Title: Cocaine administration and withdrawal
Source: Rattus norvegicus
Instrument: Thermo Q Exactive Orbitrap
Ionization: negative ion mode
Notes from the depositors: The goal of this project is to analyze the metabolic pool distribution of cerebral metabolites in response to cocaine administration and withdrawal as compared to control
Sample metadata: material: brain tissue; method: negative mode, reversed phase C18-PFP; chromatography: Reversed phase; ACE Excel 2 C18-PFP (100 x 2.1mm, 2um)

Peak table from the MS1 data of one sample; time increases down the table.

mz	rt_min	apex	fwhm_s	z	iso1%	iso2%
767.6	6.12	6.0e3	4	-	-	-
611.0	6.13	3.4e4	10	-	-	-
957.0	6.13	2.6e4	4	-	-	-
688.1	6.13	1.3e4	2	-	-	-
953.1	6.13	9.8e3	3	-	-	-
785.6	6.13	9.0e3	6	-	-	-
943.2	6.13	9.0e3	6	1	94	-
920.0	6.13	8.5e3	3	-	-	-
775.5	6.13	8.1e3	3	-	-	-
357.0	6.13	8.0e3	10	-	-	-
769.2	6.13	7.1e3	2	-	-	-
355.8	6.13	7.0e3	5	-	-	-
764.8	6.13	5.8e3	2	-	-	-
982.5	6.13	5.6e3	4	-	-	-
563.7	6.13	5.3e3	6	-	-	-
946.1	6.13	1.9e4	6	-	-	-
635.7	6.13	1.7e4	8	-	-	-
688.7	6.13	1.7e4	7	-	-	-
622.7	6.13	1.3e4	11	1	56	-
732.6	6.13	8.9e3	4	-	-	-
681.9	6.13	7.8e3	4	-	-	-
879.1	6.13	7.3e3	4	-	-	-
927.5	6.13	6.7e3	7	-	-	-
642.7	6.13	6.5e3	9	-	-	-
687.3	6.13	6.3e3	4	-	-	-
239.2	6.13	6.3e3	2	-	-	-
383.3	6.13	6.2e3	3	-	-	-
458.3	6.13	5.7e3	6	-	-	-
553.5	6.13	5.4e3	5	-	-	-
885.3	6.14	3.4e4	12	-	-	-
807.8	6.14	2.5e4	4	-	-	-
892.0	6.14	1.6e4	5	-	-	-
392.0	6.14	1.5e4	4	-	-	-
729.6	6.14	1.2e4	5	-	-	-
405.5	6.14	1.1e4	8	-	-	-
378.9	6.14	9.7e3	3	-	-	-
668.2	6.14	7.9e3	6	-	-	-
964.4	6.14	7.5e3	5	-	-	-
508.8	6.14	6.5e3	5	-	-	-
708.8	6.14	6.4e3	2	-	-	-
918.6	6.14	6.0e3	1	-	-	-
706.5	6.14	5.9e3	2	-	-	-
305.3	6.15	3.1e4	3	1	30	-
903.3	6.15	1.9e4	16	1	62	-
930.6	6.15	1.8e4	2	-	-	-
465.5	6.15	1.4e4	6	-	-	-
940.5	6.15	1.2e4	5	1	90	-
916.9	6.15	1.2e4	5	-	-	-
481.5	6.15	1.1e4	6	-	-	-
712.7	6.15	1.1e4	5	1	53	-
710.5	6.15	8.8e3	10	-	-	-
921.6	6.15	8.6e3	5	-	-	-
971.9	6.15	8.6e3	9	-	-	-
138.1	6.15	7.4e3	2	-	-	-
640.5	6.15	6.8e3	4	-	-	-
749.4	6.15	5.4e3	4	-	-	-
681.5	6.15	5.3e3	3	-	-	-
632.0	6.16	1.5e4	3	-	-	-
924.0	6.16	1.3e4	13	-	-	-
241.3	6.16	7.1e3	4	-	-	-
596.4	6.16	6.3e3	8	-	-	-
786.6	6.16	6.0e3	6	-	-	-
304.5	6.16	5.4e3	4	-	-	-
690.6	6.16	1.9e4	6	-	-	-
878.4	6.16	1.7e4	2	-	-	-
422.6	6.16	1.3e4	4	-	-	-
615.5	6.16	1.3e4	2	1	48	-
757.6	6.16	1.3e4	4	-	-	-
842.6	6.16	9.6e3	8	-	-	-
928.4	6.16	8.1e3	14	-	-	-
952.4	6.16	7.9e3	2	-	-	-
591.6	6.16	7.5e3	4	-	-	-
679.8	6.16	7.2e3	4	-	-	-
939.0	6.16	6.8e3	3	-	-	-
787.6	6.16	6.6e3	5	-	-	-
795.4	6.16	5.6e3	8	-	-	-
901.3	6.17	3.7e4	18	-	-	-
159.0	6.17	9.7e3	10	-	-	-
967.9	6.17	9.6e3	2	-	-	-
374.2	6.17	7.2e3	7	-	-	-
981.4	6.17	7.1e3	5	-	-	-
838.6	6.17	6.8e3	13	-	-	-
804.9	6.17	6.8e3	2	-	-	-
935.8	6.17	5.8e3	5	-	-	-
953.8	6.18	2.0e4	4	-	-	-
907.9	6.18	9.4e3	4	-	-	-
322.4	6.18	9.1e3	13	-	-	-
963.4	6.18	7.0e3	2	-	-	-
816.7	6.18	6.9e3	4	-	-	-
695.5	6.18	6.5e3	4	-	-	-
524.5	6.18	6.1e3	3	-	-	-
840.9	6.18	5.7e3	6	-	-	-
733.7	6.18	5.6e3	3	1	72	-
474.5	6.18	5.4e3	7	-	-	-
899.3	6.18	2.5e4	9	-	-	-
782.6	6.18	2.5e4	4	-	-	-
881.9	6.18	1.8e4	7	-	-	-
610.7	6.18	1.6e4	3	-	-	-
911.3	6.18	1.3e4	9	-	-	-
852.2	6.18	8.7e3	3	-	-	-
